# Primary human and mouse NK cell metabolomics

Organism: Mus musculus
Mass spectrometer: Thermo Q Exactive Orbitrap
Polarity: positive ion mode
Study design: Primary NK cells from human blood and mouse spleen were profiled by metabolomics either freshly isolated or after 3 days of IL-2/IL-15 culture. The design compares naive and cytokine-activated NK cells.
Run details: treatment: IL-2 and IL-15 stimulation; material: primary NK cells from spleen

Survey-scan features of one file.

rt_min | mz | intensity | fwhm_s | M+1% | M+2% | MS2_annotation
7.16 | 118.087 | 4.6e4 | 39 | - | - |
7.16 | 138.092 | 4.3e4 | 22 | - | - |
7.20 | 114.092 | 3.5e4 | 29 | - | - |
7.24 | 88.076 | 4.8e4 | 39 | - | - |
7.24 | 90.092 | 3.2e4 | 12 | - | - |
7.24 | 123.041 | 2.5e4 | 97 | - | - |
7.48 | 79.022 | 5.4e4 | 9 | - | - |
7.48 | 88.076 | 4.8e4 | 33 | - | - |
7.56 | 75.100 | 2.1e4 | 134 | - | - |
7.60 | 120.066 | 4.4e4 | 17 | - | - |
7.64 | 118.087 | 3.7e4 | 10 | - | - |
7.68 | 88.113 | 1.4e5 | 55 | - | - |
7.68 | 135.102 | 6.9e4 | 28 | - | - |
7.68 | 79.022 | 5.7e4 | 19 | - | - |
7.68 | 156.077 | 3.8e4 | 10 | - | - |
7.72 | 258.110 | 1.8e6 | 17 | 9 | 1 | C8H21NO6P+
7.72 | 113.108 | 2.9e4 | 64 | - | - |
7.72 | 336.087 | 2.3e4 | 17 | - | - |
7.72 | 184.074 | 1.9e4 | 19 | - | - |
7.76 | 156.077 | 6.0e4 | 14 | 8 | - |
7.76 | 118.087 | 3.7e4 | 10 | - | - |
7.76 | 280.092 | 3.3e4 | 19 | 8 | - |
7.81 | 132.066 | 4.7e5 | 9 | 6 | - |
7.81 | 102.128 | 9.1e4 | 26 | - | - | C6H16N+
7.88 | 132.077 | 9.6e5 | 16 | 5 | 1 | Creatine, C4H9N3O2 [M+H]+
7.96 | 90.056 | 1.1e5 | 16 | 3 | - |
8.00 | 74.097 | 3.2e5 | 21 | - | - |
8.00 | 171.149 | 1.8e5 | 232 | - | - |
8.00 | 102.128 | 8.6e4 | 12 | - | - | C6H16N+
8.00 | 129.066 | 2.8e4 | 16 | - | - | C5H9N2O2+
8.04 | 123.041 | 2.9e4 | 12 | - | - |
8.08 | 131.054 | 1.7e4 | 12 | - | - |
8.08 | 84.045 | 1.6e4 | 12 | - | - |
8.11 | 122.097 | 2.0e5 | 69 | 10 | - | C8H12N+
8.15 | 138.091 | 5.0e4 | 58 | - | - |
8.15 | 149.023 | 4.7e4 | 39 | 8 | - |
8.15 | 118.087 | 4.6e4 | 52 | - | - |
8.15 | 169.058 | 4.0e4 | 18 | - | - |
8.15 | 114.092 | 3.7e4 | 47 | - | - | C6H12NO+
8.15 | 90.092 | 3.2e4 | 110 | - | - |
8.15 | 135.077 | 1.7e4 | 172 | - | - |
8.19 | 88.076 | 6.1e4 | 23 | 7 | - | C4H10NO+
8.19 | 139.123 | 5.2e4 | 365 | 10 | - | C8H15N2+
8.19 | 146.093 | 1.7e4 | 16 | - | - |
8.23 | 147.077 | 2.1e6 | 18 | 0 | 1 |
8.23 | 130.050 | 9.6e5 | 16 | 7 | 1 |
8.23 | 148.080 | 1.1e5 | 18 | 10 | - |
8.23 | 102.128 | 8.7e4 | 9 | 7 | - | C6H16N+
8.23 | 135.102 | 6.9e4 | 16 | - | - |
8.23 | 84.045 | 5.5e4 | 16 | - | - |
8.23 | 110.027 | 2.7e4 | 16 | - | - |
8.23 | 152.071 | 2.3e4 | 413 | 14 | - |
8.23 | 212.106 | 1.7e4 | 102 | - | - |
8.26 | 143.049 | 1.2e5 | 11 | - | - |
8.26 | 83.061 | 9.5e4 | 65 | - | - |
8.26 | 112.087 | 4.4e4 | 11 | - | - |
8.26 | 171.077 | 3.2e4 | 18 | - | - |
8.26 | 81.045 | 2.2e4 | 30 | - | - |
8.26 | 212.212 | 2.1e4 | 296 | - | - |
8.26 | 141.139 | 1.9e4 | 264 | - | - |
8.26 | 101.071 | 1.7e4 | 25 | - | - |
8.30 | 126.022 | 8.4e5 | 16 | 2 | 5 |
8.30 | 122.097 | 2.1e5 | 43 | - | - | C8H12N+
8.30 | 251.037 | 5.4e4 | 14 | - | - |
8.30 | 148.004 | 3.7e4 | 23 | - | - |
8.30 | 167.049 | 3.3e4 | 16 | - | - | C4H11N2O3S+
8.34 | 133.061 | 1.5e5 | 7 | 4 | - |
8.34 | 102.128 | 8.7e4 | 71 | - | - | C6H16N+
8.37 | 88.076 | 4.9e4 | 17 | - | - | C4H10NO+
8.42 | 74.097 | 3.9e5 | 15 | - | - |
8.42 | 133.061 | 1.5e5 | 17 | 5 | - |
8.42 | 138.091 | 4.2e4 | 20 | - | - |
8.42 | 348.070 | 3.1e4 | 19 | 12 | - |
8.46 | 90.056 | 8.5e4 | 17 | 3 | - |
8.46 | 135.102 | 6.4e4 | 15 | - | - |
8.46 | 104.071 | 4.5e4 | 24 | - | - |
8.54 | 106.050 | 2.2e4 | 10 | - | - |
8.62 | 114.092 | 3.4e4 | 37 | - | - |
8.67 | 74.097 | 4.7e5 | 15 | 5 | - |
8.67 | 139.018 | 2.0e4 | 149 | - | - |
8.70 | 216.063 | 7.6e4 | 17 | 6 | - |
8.70 | 106.050 | 4.5e4 | 13 | - | - | C3H7NO3 [M+H]+
8.75 | 308.091 | 1.6e5 | 17 | 11 | 4 |
8.75 | 88.076 | 4.8e4 | 37 | - | - |
8.75 | 250.051 | 2.9e4 | 47 | - | - |
8.75 | 76.040 | 1.9e4 | 17 | - | - |
8.78 | 148.061 | 4.5e5 | 10 | - | - | glutamic acid, C5H9NO4 [M+H]+
8.78 | 135.102 | 6.6e4 | 15 | - | - |
8.83 | 88.113 | 1.8e5 | 20 | 6 | - |
8.83 | 130.050 | 1.1e5 | 10 | - | - |
8.87 | 138.091 | 4.3e4 | 17 | - | - |
8.91 | 184.074 | 9.7e5 | 17 | 5 | 1 | C5H15NO4P+
8.91 | 148.061 | 8.3e5 | 12 | 5 | 1 |
8.91 | 262.051 | 2.3e4 | 17 | - | - |
8.91 | 206.056 | 2.0e4 | 20 | - | - |
8.91 | 81.045 | 1.9e4 | 264 | - | - |
8.95 | 84.045 | 1.8e4 | 17 | - | - |
9.03 | 79.022 | 5.5e4 | 22 | - | - |
9.07 | 74.097 | 4.2e5 | 35 | 6 | - |
9.11 | 83.061 | 5.6e4 | 22 | - | - |
9.19 | 134.045 | 2.3e5 | 18 | 5 | - | Aspartic acid, C4H7NO4 [M+H]+
9.32 | 88.076 | 3.9e4 | 32 | - | - |
9.32 | 118.087 | 3.3e4 | 35 | - | - |
9.32 | 112.087 | 3.2e4 | 23 | - | - | C5H10N3+
9.32 | 90.092 | 2.3e4 | 15 | - | - |
9.32 | 113.108 | 2.2e4 | 164 | - | - |
9.49 | 88.113 | 7.3e4 | 17 | - | - |
9.49 | 79.022 | 5.5e4 | 25 | - | - |
9.53 | 122.097 | 1.6e5 | 10 | - | - |
9.53 | 83.061 | 5.0e4 | 12 | - | - |
9.57 | 90.092 | 2.3e4 | 32 | - | - |
9.61 | 138.091 | 3.7e4 | 22 | - | - |
9.69 | 104.107 | 1.7e5 | 20 | 5 | - | C5H14NO+
9.73 | 88.113 | 6.7e4 | 40 | - | - |
9.73 | 83.061 | 4.4e4 | 18 | - | - |
9.73 | 118.087 | 3.0e4 | 10 | - | - |
9.82 | 88.076 | 4.1e4 | 45 | - | - |
9.86 | 171.149 | 1.1e5 | 30 | - | - |
9.90 | 74.097 | 4.3e5 | 25 | - | - |
9.90 | 138.091 | 3.7e4 | 35 | - | - |
9.90 | 142.027 | 1.9e4 | 20 | - | - |
10.07 | 115.123 | 2.1e4 | 160 | - | - | C6H15N2+
10.11 | 79.022 | 6.3e4 | 27 | - | - |
10.11 | 152.071 | 1.8e4 | 35 | - | - |
10.15 | 112.087 | 3.2e4 | 47 | - | - |
10.15 | 118.087 | 3.0e4 | 30 | - | - |
10.19 | 122.097 | 1.8e5 | 52 | - | - |
10.19 | 83.061 | 4.7e4 | 58 | - | - |
10.27 | 74.097 | 4.5e5 | 20 | - | - |
10.40 | 118.087 | 3.0e4 | 10 | - | - |
10.44 | 114.092 | 3.6e4 | 17 | - | - | C6H12NO+
10.48 | 90.092 | 2.3e4 | 32 | - | - |
10.52 | 138.091 | 3.8e4 | 12 | - | - |
10.56 | 100.113 | 2.2e4 | 28 | - | - |
10.65 | 88.076 | 3.9e4 | 25 | - | - |
10.69 | 79.022 | 6.4e4 | 25 | - | - |
10.69 | 164.128 | 2.2e4 | 22 | - | - |
10.73 | 74.097 | 4.7e5 | 40 | 4 | - |
10.82 | 118.087 | 3.3e4 | 25 | - | - |
10.86 | 122.097 | 1.7e5 | 37 | - | - |
10.86 | 114.092 | 3.7e4 | 43 | - | - | C6H12NO+
10.86 | 149.117 | 2.4e4 | 13 | - | - |
10.86 | 157.170 | 2.1e4 | 57 | - | - | C9H21N2+
10.90 | 138.092 | 3.7e4 | 40 | - | - | C8H12NO+
10.98 | 88.076 | 4.1e4 | 20 | - | - |
11.44 | 138.091 | 3.6e4 | 15 | - | - | C8H12NO+
11.44 | 118.087 | 3.3e4 | 37 | - | - |
11.51 | 114.092 | 3.9e4 | 20 | - | - | C6H12NO+
11.56 | 74.097 | 4.4e5 | 10 | 6 | - |
11.77 | 138.091 | 3.8e4 | 22 | - | - |
11.81 | 74.097 | 4.1e5 | 13 | - | - |
11.85 | 88.076 | 4.2e4 | 20 | - | - |
12.02 | 74.097 | 3.3e5 | 23 | - | - |
12.02 | 149.117 | 2.3e4 | 69 | - | - | C7H17O3+
12.06 | 124.097 | 2.3e4 | 182 | - | - |
12.10 | 79.022 | 7.2e4 | 58 | - | - |
12.14 | 122.097 | 1.7e5 | 50 | - | - | C8H12N+
12.14 | 88.076 | 4.5e4 | 13 | - | - |
12.14 | 83.061 | 4.3e4 | 33 | - | - |
12.14 | 114.092 | 3.8e4 | 35 | - | - | C6H12NO+
12.18 | 118.087 | 3.8e4 | 30 | - | - |
12.27 | 88.076 | 4.0e4 | 15 | - | - |
12.27 | 90.092 | 2.3e4 | 52 | - | - |
12.35 | 171.149 | 1.1e5 | 157 | - | - | C9H19N2O+
12.40 | 88.076 | 4.4e4 | 33 | - | - |
12.40 | 113.108 | 1.6e4 | 464 | - | - |
12.44 | 114.092 | 3.7e4 | 15 | - | - | C6H12NO+
12.48 | 74.097 | 4.6e5 | 28 | - | - |
12.48 | 83.061 | 4.6e4 | 35 | - | - |
12.60 | 112.087 | 3.6e4 | 28 | - | - |
12.60 | 90.092 | 2.2e4 | 12 | - | - |
12.81 | 90.092 | 2.1e4 | 17 | - | - |
12.94 | 118.087 | 3.1e4 | 13 | - | - |
12.98 | 175.119 | 1.9e5 | 22 | 7 | - | Arginine, C6H14N4O2 [M+H]+
12.98 | 138.091 | 4.0e4 | 15 | - | - |
13.10 | 79.022 | 7.9e4 | 25 | - | - |
13.15 | 122.097 | 1.9e5 | 55 | 10 | 12 | C8H12N+
13.15 | 114.092 | 5.0e4 | 17 | - | - | C6H12NO+
13.15 | 138.091 | 4.4e4 | 10 | - | - |
13.15 | 118.087 | 3.9e4 | 10 | - | - |
13.15 | 139.018 | 3.0e4 | 265 | - | - |
13.15 | 152.071 | 2.5e4 | 364 | - | - |
13.15 | 149.117 | 2.4e4 | 88 | - | - | C7H17O3+
13.19 | 171.149 | 1.5e5 | 199 | - | - | C9H19N2O+
13.32 | 74.097 | 4.4e5 | 20 | - | - |
13.32 | 83.061 | 4.6e4 | 40 | - | - |
13.32 | 138.092 | 4.5e4 | 20 | - | - |
13.40 | 88.076 | 5.1e4 | 35 | - | - |
13.57 | 90.092 | 2.5e4 | 118 | - | - |
13.65 | 138.091 | 4.4e4 | 17 | - | - |
13.65 | 139.018 | 3.0e4 | 176 | - | - |
13.69 | 74.097 | 3.9e5 | 23 | 7 | - |
13.69 | 122.097 | 1.9e5 | 17 | - | - |
13.69 | 123.041 | 4.5e4 | 731 | 6 | - |
13.69 | 112.087 | 4.2e4 | 65 | - | - | C5H10N3+
13.69 | 164.067 | 2.3e4 | 862 | - | - |
13.73 | 139.123 | 3.6e4 | 102 | - | - |
13.73 | 102.128 | 3.6e4 | 233 | - | - | C6H16N+
13.73 | 115.123 | 1.9e4 | 534 | - | - | C6H15N2+
13.77 | 83.061 | 4.4e4 | 27 | - | - |
